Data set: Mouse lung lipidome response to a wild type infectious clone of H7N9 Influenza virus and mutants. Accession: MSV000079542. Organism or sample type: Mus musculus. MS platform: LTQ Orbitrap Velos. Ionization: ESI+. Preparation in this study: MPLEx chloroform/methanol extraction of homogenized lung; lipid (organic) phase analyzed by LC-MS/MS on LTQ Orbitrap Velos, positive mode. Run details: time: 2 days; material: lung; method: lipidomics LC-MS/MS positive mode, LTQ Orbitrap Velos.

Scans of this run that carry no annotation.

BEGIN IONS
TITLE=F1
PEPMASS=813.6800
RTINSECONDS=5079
183.993 100
184.853 4
628.568 13
673.518 3
728.708 2
739.576 3
753.659 5
754.678 5
755.483 3
756.409 3
795.685 42
796.906 4
END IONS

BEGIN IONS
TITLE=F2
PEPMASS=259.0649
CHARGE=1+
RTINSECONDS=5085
121.039 5
156.961 27
175.079 12
185.134 6
199.061 17
201.117 6
203.050 7
215.170 7
217.008 49
223.197 13
229.130 7
231.224 7
241.112 100
242.108 44
END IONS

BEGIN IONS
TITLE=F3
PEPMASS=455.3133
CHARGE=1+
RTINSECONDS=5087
267.052 2
315.189 3
323.153 2
325.197 5
329.205 6
356.364 2
381.182 3
395.285 7
397.292 2
399.152 2
419.317 2
437.235 17
438.231 7
455.309 100
END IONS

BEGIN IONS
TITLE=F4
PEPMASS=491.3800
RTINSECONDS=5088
329.197 8
391.301 6
392.379 11
403.371 14
417.366 7
431.330 25
433.310 20
435.223 17
450.152 5
455.283 11
463.434 7
473.397 100
474.339 27
482.889 8
END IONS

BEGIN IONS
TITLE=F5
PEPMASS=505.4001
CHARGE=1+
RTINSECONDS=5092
174.142 6
195.251 6
305.199 5
347.302 6
405.450 6
417.343 14
443.368 7
445.338 16
447.117 20
461.343 5
469.448 8
487.342 100
488.474 13
505.402 53
END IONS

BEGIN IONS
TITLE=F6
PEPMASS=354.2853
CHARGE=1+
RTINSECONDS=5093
103.048 100
175.026 72
336.146 8
337.144 32
END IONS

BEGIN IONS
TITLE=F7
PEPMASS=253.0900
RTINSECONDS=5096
59.073 8
123.130 4
151.039 3
155.098 3
168.976 8
177.080 4
179.085 5
192.989 15
194.989 19
197.067 4
207.210 7
210.935 100
217.171 12
235.091 59
END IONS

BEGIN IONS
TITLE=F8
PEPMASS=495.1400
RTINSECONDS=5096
259.065 100
383.141 7
439.203 21
END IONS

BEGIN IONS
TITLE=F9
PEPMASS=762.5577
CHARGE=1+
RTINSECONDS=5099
100.112 87
125.000 2
184.073 100
185.077 4
495.266 7
551.328 12
607.390 8
663.450 2
END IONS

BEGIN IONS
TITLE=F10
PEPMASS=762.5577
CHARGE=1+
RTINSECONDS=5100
184.003 22
607.393 11
663.449 100
664.393 3
702.635 2
743.975 3
744.701 8
745.782 5
END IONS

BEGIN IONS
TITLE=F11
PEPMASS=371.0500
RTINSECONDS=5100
106.086 2
116.968 15
159.015 3
192.898 2
195.036 100
268.950 9
310.997 10
329.008 11
353.044 4
371.055 6
END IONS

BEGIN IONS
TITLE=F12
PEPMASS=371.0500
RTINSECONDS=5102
128.928 22
146.979 17
194.944 25
241.129 26
259.131 87
268.186 10
283.197 7
294.960 11
311.059 14
328.985 100
352.259 11
353.134 42
354.242 9
355.054 41
END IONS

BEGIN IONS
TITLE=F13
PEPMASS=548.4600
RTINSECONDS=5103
305.072 10
306.189 11
418.267 12
448.501 11
449.321 27
475.540 15
488.399 17
489.409 7
490.343 16
502.550 7
504.427 7
512.457 11
530.425 100
531.382 54
END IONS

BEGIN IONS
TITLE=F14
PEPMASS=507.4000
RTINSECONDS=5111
95.086 66
97.101 64
100.112 99
109.101 98
123.041 48
123.080 48
123.117 100
137.133 48
151.149 52
364.880 51
425.061 48
447.301 50
471.460 50
489.474 63
END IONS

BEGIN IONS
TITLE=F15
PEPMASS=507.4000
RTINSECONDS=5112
277.205 5
377.284 6
419.352 10
433.358 7
445.421 5
447.317 31
448.344 11
449.214 11
449.931 21
461.372 13
462.335 57
471.482 10
489.420 100
490.342 19
END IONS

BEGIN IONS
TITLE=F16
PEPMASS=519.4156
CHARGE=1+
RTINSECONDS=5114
195.110 8
255.233 8
283.224 8
420.389 8
431.399 10
459.307 29
460.402 8
461.395 35
473.451 8
483.330 11
500.525 8
501.472 100
502.406 30
503.273 13
END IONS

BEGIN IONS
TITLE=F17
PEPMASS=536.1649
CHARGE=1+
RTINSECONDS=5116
149.045 56
167.055 13
221.085 13
223.063 10
239.095 6
281.051 84
299.062 100
326.966 6
341.019 11
344.976 26
359.029 16
415.037 48
417.857 17
476.871 16
END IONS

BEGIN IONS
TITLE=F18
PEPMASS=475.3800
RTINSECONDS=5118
141.110 14
169.141 10
289.002 14
303.087 15
307.230 11
317.093 20
335.285 9
363.195 14
387.274 12
415.335 8
417.379 11
419.197 100
457.355 58
458.296 12
END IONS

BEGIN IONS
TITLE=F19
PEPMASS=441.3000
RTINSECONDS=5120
237.091 15
269.227 31
283.298 25
309.253 18
311.248 18
315.252 23
353.225 24
367.248 21
381.346 44
383.303 21
395.341 14
405.370 19
423.370 100
424.346 42
END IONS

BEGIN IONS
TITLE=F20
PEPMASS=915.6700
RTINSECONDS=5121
469.344 100
855.042 3
856.234 4
856.997 3
857.811 2
871.302 2
896.792 5
897.781 14
898.713 6
END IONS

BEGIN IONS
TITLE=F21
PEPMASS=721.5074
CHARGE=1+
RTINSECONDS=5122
100.112 6
184.073 100
185.077 13
252.199 3
494.897 4
502.927 4
576.373 4
671.419 3
706.188 4
END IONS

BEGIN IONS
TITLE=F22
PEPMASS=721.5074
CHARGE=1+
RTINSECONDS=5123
184.021 41
517.245 18
533.480 18
591.468 27
595.399 22
597.424 16
607.408 17
661.610 83
663.018 16
677.581 21
685.716 17
702.876 15
703.604 100
704.551 25
END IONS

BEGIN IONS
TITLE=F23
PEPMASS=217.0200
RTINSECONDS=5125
109.089 7
143.060 6
155.084 37
157.010 86
158.047 22
159.128 7
173.037 45
175.071 35
176.022 45
185.164 13
186.999 6
189.203 9
199.016 100
200.040 9
END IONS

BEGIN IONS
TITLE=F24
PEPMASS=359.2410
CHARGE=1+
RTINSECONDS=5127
123.070 15
137.006 9
211.108 18
255.097 10
271.180 29
275.135 10
285.120 25
299.062 42
301.216 15
313.200 15
317.155 14
323.137 16
341.257 100
342.127 68
END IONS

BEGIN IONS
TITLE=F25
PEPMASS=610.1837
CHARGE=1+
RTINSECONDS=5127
149.045 47
167.055 12
221.084 50
239.095 27
266.999 15
281.051 31
283.263 25
285.010 100
299.062 44
344.977 14
355.070 100
400.985 25
415.037 8
418.996 14
END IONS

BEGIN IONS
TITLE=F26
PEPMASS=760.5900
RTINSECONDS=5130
184.003 100
281.000 16
282.044 8
282.987 8
429.113 4
431.139 9
503.100 6
504.155 5
505.200 15
700.645 8
703.007 3
742.000 4
742.752 23
743.706 7
END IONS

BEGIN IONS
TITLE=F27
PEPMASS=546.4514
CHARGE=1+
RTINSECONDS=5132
447.280 100
447.967 3
461.309 3
486.328 6
487.360 2
488.209 2
511.411 2
527.626 5
528.447 13
529.382 27
END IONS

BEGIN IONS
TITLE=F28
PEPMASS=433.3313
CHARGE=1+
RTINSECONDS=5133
85.099 31
99.075 14
127.056 56
141.038 59
148.948 17
275.042 96
289.051 100
293.125 26
307.127 24
319.010 7
320.902 51
322.956 39
415.327 19
416.204 7
END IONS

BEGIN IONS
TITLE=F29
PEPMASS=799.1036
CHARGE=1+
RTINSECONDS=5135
100.112 11
123.041 11
137.057 7
146.982 14
181.084 14
184.073 100
185.079 8
255.119 8
314.922 23
429.063 18
446.037 7
477.567 7
680.581 7
728.428 8
END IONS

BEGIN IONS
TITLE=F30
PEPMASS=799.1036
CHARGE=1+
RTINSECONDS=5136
184.140 17
410.986 7
429.076 9
539.530 10
635.732 7
657.716 10
739.456 100
740.607 40
741.795 13
753.742 8
755.580 25
780.748 52
781.724 52
782.599 9
END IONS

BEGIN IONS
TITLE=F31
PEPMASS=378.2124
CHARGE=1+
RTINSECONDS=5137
97.128 20
99.031 17
113.098 13
115.126 13
123.100 12
137.160 8
248.213 10
318.257 26
319.223 19
320.174 14
343.252 20
359.378 11
360.247 100
361.230 53
END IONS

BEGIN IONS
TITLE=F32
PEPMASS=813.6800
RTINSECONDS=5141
184.027 100
619.293 3
627.656 3
628.558 15
673.540 4
683.506 2
715.678 2
728.571 3
753.642 6
754.624 8
755.728 5
795.155 6
795.773 36
796.654 4
END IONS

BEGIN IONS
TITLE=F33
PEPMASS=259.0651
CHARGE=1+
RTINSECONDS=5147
156.980 29
163.082 15
175.217 17
199.165 29
200.026 7
201.144 22
203.198 8
213.166 12
216.120 7
216.995 69
227.213 11
231.144 12
241.162 100
242.118 57
END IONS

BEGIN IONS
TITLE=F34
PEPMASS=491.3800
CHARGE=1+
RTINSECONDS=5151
329.279 8
333.155 7
392.377 13
403.251 18
417.337 16
431.357 27
433.340 9
435.120 25
445.479 10
450.129 10
455.320 11
473.421 100
474.431 25
482.660 13
END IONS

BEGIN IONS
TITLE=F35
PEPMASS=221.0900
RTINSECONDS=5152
90.953 1
102.953 2
104.968 6
116.968 3
118.984 51
132.999 3
136.994 1
160.927 2
161.031 39
179.041 12
221.088 100
END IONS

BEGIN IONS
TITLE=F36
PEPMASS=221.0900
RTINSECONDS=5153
109.150 4
123.074 7
135.145 6
149.063 5
151.165 5
160.980 53
163.044 11
165.127 15
175.128 11
177.155 8
179.087 25
193.134 20
203.083 100
204.040 7
END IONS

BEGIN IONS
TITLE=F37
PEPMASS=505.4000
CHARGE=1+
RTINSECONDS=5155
406.250 11
417.260 17
421.112 8
431.354 10
445.423 27
446.880 24
447.501 10
450.514 9
460.414 8
461.466 11
469.457 24
487.464 100
488.346 43
497.325 22
END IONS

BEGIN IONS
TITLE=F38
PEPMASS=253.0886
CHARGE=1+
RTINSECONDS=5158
111.110 3
123.113 3
125.108 3
151.110 4
168.993 7
179.075 5
192.987 15
195.036 20
197.211 4
207.220 9
210.951 100
217.124 9
235.106 49
236.178 3
END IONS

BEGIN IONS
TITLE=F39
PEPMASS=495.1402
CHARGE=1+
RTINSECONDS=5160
259.017 100
259.858 3
435.332 5
439.225 23
476.424 5
477.388 7
END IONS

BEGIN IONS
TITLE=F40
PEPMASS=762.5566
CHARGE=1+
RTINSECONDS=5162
100.112 89
125.000 2
184.073 100
185.077 4
495.266 6
551.329 13
607.392 9
663.457 2
END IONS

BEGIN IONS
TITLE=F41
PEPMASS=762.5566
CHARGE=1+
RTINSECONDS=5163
184.025 28
577.571 3
607.368 10
663.442 100
664.084 6
702.609 6
744.078 3
744.820 10
745.681 2
END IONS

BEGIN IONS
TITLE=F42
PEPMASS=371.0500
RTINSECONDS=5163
106.087 2
116.968 15
118.984 2
159.015 3
192.898 2
195.036 100
268.950 8
310.997 10
329.008 11
353.044 5
371.055 5
END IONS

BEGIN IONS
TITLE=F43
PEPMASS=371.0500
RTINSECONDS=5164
110.988 8
128.987 25
147.033 33
195.056 18
241.208 27
253.138 7
259.161 91
295.068 8
311.304 15
329.013 100
352.292 11
353.191 55
354.250 9
355.095 40
END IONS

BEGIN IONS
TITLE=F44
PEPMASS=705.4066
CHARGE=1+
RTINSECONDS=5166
100.113 3
109.100 4
123.043 4
160.989 3
174.195 4
181.082 8
184.073 48
247.855 3
259.065 100
453.216 5
469.328 27
579.357 10
592.448 4
701.171 4
END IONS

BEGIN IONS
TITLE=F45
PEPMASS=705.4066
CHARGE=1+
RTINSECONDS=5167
184.038 9
259.020 63
469.347 100
470.337 4
559.444 3
579.415 10
617.472 5
631.434 5
645.614 8
647.439 3
673.577 3
687.120 10
687.725 19
688.530 3
END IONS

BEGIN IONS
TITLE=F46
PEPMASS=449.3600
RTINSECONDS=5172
100.139 13
141.097 70
142.087 49
143.067 15
289.190 29
290.160 94
291.152 100
308.170 35
309.171 31
361.274 12
389.290 27
391.385 11
431.394 77
433.203 13
END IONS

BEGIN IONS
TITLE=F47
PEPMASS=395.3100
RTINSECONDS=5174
109.111 9
122.995 13
137.093 7
151.087 12
193.236 6
237.193 6
263.128 9
281.212 10
307.231 10
335.200 23
349.325 6
359.381 20
377.298 100
378.266 11
END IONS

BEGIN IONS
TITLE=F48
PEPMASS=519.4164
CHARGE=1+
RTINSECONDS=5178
255.154 16
283.200 9
329.201 8
419.182 9
420.320 10
445.265 22
459.314 29
461.433 21
473.407 12
483.662 9
500.611 10
501.427 100
502.350 29
519.416 71
END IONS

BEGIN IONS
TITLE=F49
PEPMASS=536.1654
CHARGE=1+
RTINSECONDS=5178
149.045 58
167.055 10
221.084 13
223.064 10
239.095 6
281.052 74
299.062 100
326.967 6
341.019 11
344.976 21
359.029 16
415.037 44
417.857 17
476.871 16
END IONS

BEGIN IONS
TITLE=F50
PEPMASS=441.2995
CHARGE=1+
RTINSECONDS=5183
253.165 13
269.146 21
283.213 24
309.169 15
311.101 27
315.158 23
353.304 21
367.169 31
381.235 41
383.345 28
395.222 16
405.266 15
423.215 100
424.308 38
END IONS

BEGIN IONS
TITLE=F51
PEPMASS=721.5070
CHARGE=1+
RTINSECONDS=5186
184.024 38
457.332 14
515.423 13
517.375 13
533.362 19
559.353 16
589.495 16
591.455 22
647.413 33
661.530 72
663.515 26
702.869 28
703.633 100
704.486 35
END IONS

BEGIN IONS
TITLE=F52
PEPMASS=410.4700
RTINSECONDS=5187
216.964 100
297.326 11
323.185 7
349.758 11
350.424 27
351.252 11
352.313 10
353.206 9
365.288 7
368.264 8
369.195 9
374.339 6
392.316 88
393.306 63
END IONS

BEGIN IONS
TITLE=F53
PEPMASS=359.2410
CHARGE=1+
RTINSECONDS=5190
122.995 16
136.962 15
197.104 9
211.093 12
213.049 9
237.182 12
255.103 13
271.153 16
285.159 22
299.090 35
314.179 15
317.172 20
341.200 100
342.151 38
END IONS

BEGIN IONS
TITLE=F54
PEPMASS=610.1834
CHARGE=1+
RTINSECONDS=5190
149.045 43
167.056 9
221.085 51
239.095 30
266.999 16
281.052 34
283.264 28
285.010 100
299.062 42
344.976 16
355.070 98
400.984 27
415.037 8
418.996 16
END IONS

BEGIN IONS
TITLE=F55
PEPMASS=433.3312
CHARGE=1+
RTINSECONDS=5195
98.984 100
149.023 41
208.953 14
210.950 17
END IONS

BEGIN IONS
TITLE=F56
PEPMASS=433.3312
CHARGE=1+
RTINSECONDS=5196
85.118 29
99.094 14
127.053 58
141.061 67
148.939 17
208.901 5
210.941 7
275.032 100
289.083 89
293.127 27
307.152 21
320.889 55
322.872 43
415.261 18
END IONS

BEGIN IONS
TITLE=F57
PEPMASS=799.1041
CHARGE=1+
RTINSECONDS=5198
184.015 31
605.179 21
657.686 16
669.390 15
711.323 20
737.740 17
738.932 13
739.682 91
740.754 54
741.711 15
755.445 29
756.532 20
780.729 63
781.729 100
END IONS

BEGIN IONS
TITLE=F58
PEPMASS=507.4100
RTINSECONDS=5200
419.284 12
433.334 9
445.463 8
447.317 32
448.285 11
449.241 9
450.104 21
461.412 18
462.371 56
471.530 14
488.765 8
489.473 100
490.316 23
507.409 45
END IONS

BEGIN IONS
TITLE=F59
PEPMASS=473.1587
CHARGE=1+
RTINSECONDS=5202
103.076 13
116.968 16
123.042 6
195.036 100
195.099 5
197.080 6
209.078 6
237.083 37
255.121 6
267.120 7
296.943 6
325.164 6
361.158 11
417.219 17
END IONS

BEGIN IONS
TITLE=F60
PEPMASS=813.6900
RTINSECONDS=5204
184.000 100
184.823 4
627.615 3
628.620 16
673.680 3
726.660 3
728.703 3
751.795 3
753.713 5
754.629 4
755.508 3
795.086 5
795.777 35
796.855 4
END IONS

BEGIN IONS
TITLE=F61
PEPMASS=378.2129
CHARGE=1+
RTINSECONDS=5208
99.077 11
111.098 10
112.993 15
141.124 11
155.143 7
248.111 13
318.159 23
319.077 13
320.189 10
336.232 10
343.227 13
359.380 18
360.284 100
361.196 52
END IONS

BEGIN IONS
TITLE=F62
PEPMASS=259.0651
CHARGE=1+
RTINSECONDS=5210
123.036 10
151.156 10
156.863 34
184.940 12
189.098 9
199.066 29
201.161 10
203.172 28
213.058 18
215.073 13
217.041 87
231.087 18
241.155 100
242.169 57
END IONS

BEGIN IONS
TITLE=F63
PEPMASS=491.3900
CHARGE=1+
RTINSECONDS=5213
255.077 8
329.219 7
333.224 6
392.369 6
403.336 12
417.291 8
431.448 31
433.414 11
435.251 15
450.080 11
455.238 9
473.386 100
474.344 11
482.870 16
END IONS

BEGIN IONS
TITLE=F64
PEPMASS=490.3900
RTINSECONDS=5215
391.279 79
402.193 14
403.278 14
405.085 15
413.241 9
430.335 22
431.266 12
432.312 21
445.437 16
454.262 16
455.332 24
472.359 100
473.277 97
490.394 95
END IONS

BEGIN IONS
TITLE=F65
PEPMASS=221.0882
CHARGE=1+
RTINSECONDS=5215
90.953 3
102.953 4
104.968 10
116.968 7
118.984 90
132.999 5
136.994 3
160.927 3
161.031 54
179.041 19
221.088 100
END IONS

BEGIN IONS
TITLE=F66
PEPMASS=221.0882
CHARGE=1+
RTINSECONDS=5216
125.033 6
130.992 8
132.988 8
149.083 9
161.004 33
163.142 27
164.052 6
165.032 11
175.157 21
176.092 5
179.076 21
193.221 8
203.057 100
204.028 7
END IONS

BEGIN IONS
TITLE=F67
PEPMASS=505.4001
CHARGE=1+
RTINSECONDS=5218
283.113 7
311.292 13
443.463 8
445.411 22
447.090 34
448.073 6
460.393 8
461.504 8
463.047 8
469.808 7
470.753 7
487.419 100
488.376 26
496.905 8
END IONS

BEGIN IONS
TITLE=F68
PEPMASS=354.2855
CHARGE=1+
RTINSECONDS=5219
103.041 100
175.027 71
336.395 7
337.227 31
END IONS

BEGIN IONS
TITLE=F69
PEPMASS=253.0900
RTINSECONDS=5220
100.112 8
108.927 88
109.102 5
116.968 11
123.081 4
123.117 4
126.937 15
132.963 28
150.974 6
168.984 100
179.068 6
195.036 6
195.100 5
211.031 18
END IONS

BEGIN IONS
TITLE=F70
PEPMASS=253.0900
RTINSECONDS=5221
137.128 4
168.939 9
175.073 4
179.110 5
193.087 15
195.067 24
196.139 4
207.171 8
210.223 3
210.991 100
217.138 11
225.186 3
235.158 74
236.223 4
END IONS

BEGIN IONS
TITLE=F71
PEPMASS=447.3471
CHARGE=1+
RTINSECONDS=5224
85.101 16
99.071 15
141.035 66
148.971 5
287.800 3
289.051 100
289.726 4
307.123 28
431.043 3
END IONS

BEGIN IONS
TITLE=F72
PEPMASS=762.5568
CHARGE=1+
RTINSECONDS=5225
100.112 83
125.000 2
184.073 100
185.077 4
495.266 6
551.328 13
607.392 9
END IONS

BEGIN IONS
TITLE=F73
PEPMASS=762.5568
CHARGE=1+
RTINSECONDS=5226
184.014 19
505.104 2
577.600 2
607.479 10
663.486 100
664.504 2
744.670 7
745.598 4
END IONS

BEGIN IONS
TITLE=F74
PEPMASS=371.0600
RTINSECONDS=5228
129.057 30
146.965 21
194.956 23
241.120 24
255.095 7
259.098 100
268.189 9
294.979 9
311.126 17
328.959 93
352.198 11
353.145 47
354.115 9
355.033 48
END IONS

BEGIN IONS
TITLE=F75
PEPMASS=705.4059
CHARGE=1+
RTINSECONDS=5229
123.043 6
181.084 10
184.073 58
185.076 7
253.142 6
255.121 6
259.065 100
453.224 5
469.330 25
480.387 5
503.705 5
579.359 17
670.844 4
705.396 11
END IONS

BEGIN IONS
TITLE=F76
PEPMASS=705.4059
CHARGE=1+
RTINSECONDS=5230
184.068 6
259.007 66
469.340 100
573.462 4
575.389 5
579.417 8
617.599 5
631.412 4
645.526 14
647.472 4
669.656 4
686.627 5
687.616 17
688.480 5
END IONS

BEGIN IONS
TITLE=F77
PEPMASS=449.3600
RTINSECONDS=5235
85.105 26
99.069 19
141.009 78
142.050 59
143.167 13
289.029 47
290.118 100
291.111 94
308.127 28
309.122 30
361.242 12
389.313 32
431.296 83
432.466 14
END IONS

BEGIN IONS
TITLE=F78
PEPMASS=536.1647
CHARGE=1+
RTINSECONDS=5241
149.045 58
167.056 13
221.085 12
223.063 11
239.095 5
281.051 76
299.062 100
326.966 6
341.019 10
344.977 22
359.029 16
415.037 47
417.857 20
476.870 16
END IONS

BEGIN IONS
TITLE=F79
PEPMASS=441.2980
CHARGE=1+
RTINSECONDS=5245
251.154 15
269.165 30
283.159 26
309.191 21
311.169 32
315.118 29
353.137 22
367.149 18
381.275 61
383.256 28
395.398 19
405.197 16
423.349 100
424.330 38
END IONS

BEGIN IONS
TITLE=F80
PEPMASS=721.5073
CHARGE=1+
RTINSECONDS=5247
96.891 4
100.112 5
102.939 3
126.021 4
162.799 4
184.073 100
185.077 16
211.114 4
253.233 3
318.749 4
324.937 4
369.763 3
534.185 5
572.056 3
END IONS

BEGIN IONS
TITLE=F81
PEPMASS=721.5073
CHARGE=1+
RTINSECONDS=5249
183.999 45
517.241 14
591.265 14
605.576 18
623.585 14
633.513 17
645.659 14
661.622 84
663.344 27
675.526 19
677.720 15
685.688 17
703.423 100
704.580 28
END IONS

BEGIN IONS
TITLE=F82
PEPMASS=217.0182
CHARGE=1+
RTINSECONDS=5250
111.111 9
115.105 9
129.099 8
155.091 47
157.021 85
158.129 15
159.111 15
161.105 17
173.081 62
175.071 29
176.040 60
198.174 8
199.046 100
200.112 31
END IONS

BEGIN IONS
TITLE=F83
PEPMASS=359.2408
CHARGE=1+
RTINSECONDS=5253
197.104 14
211.093 14
237.115 12
255.143 14
271.218 47
285.159 27
299.171 49
300.317 13
314.235 21
317.166 18
323.191 13
331.239 13
341.228 100
342.269 57
END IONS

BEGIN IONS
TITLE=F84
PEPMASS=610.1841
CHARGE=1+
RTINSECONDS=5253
149.045 44
167.055 9
221.084 51
225.043 7
239.095 25
266.999 15
281.051 30
283.264 24
285.010 100
299.062 41
344.976 15
355.070 90
400.985 26
418.996 13
END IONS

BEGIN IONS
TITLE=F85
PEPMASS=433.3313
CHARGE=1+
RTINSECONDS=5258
98.984 100
149.023 44
208.953 13
210.950 17
END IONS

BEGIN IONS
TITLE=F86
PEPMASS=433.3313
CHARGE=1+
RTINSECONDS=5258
85.096 33
99.098 17
127.049 59
141.081 65
148.946 18
210.892 8
275.126 100
289.157 86
293.175 29
307.217 24
319.011 9
320.958 58
322.930 42
415.435 19
END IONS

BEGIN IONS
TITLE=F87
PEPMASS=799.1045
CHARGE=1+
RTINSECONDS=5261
184.076 15
657.645 23
668.625 11
711.743 16
725.535 13
738.037 11
739.062 33
739.770 80
740.657 50
755.707 37
763.791 16
780.717 48
781.749 100
782.721 11
END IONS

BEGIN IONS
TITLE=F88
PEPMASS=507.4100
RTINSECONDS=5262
271.160 4
319.267 5
377.272 5
407.316 5
419.255 10
433.280 5
445.379 7
447.302 30
449.761 26
461.403 12
462.382 42
471.400 9
489.385 100
490.442 13
END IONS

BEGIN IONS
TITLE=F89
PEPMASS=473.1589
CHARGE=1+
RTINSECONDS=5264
103.075 13
116.968 18
123.042 5
195.036 100
209.079 6
237.083 36
255.120 7
267.120 9
281.137 5
296.942 8
313.164 4
341.158 5
361.159 10
417.220 16
END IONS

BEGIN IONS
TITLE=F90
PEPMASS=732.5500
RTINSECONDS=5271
183.996 100
184.787 3
574.451 3
576.398 3
591.731 8
644.667 4
647.209 3
671.960 4
672.694 9
674.695 3
686.742 3
714.115 10
714.824 21
715.585 22
END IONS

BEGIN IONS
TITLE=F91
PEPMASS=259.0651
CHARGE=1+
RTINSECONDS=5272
149.170 17
180.081 11
185.163 18
199.123 21
201.080 8
203.133 14
211.184 13
213.064 10
216.949 100
223.111 12
226.167 8
231.105 14
241.215 76
242.101 69
END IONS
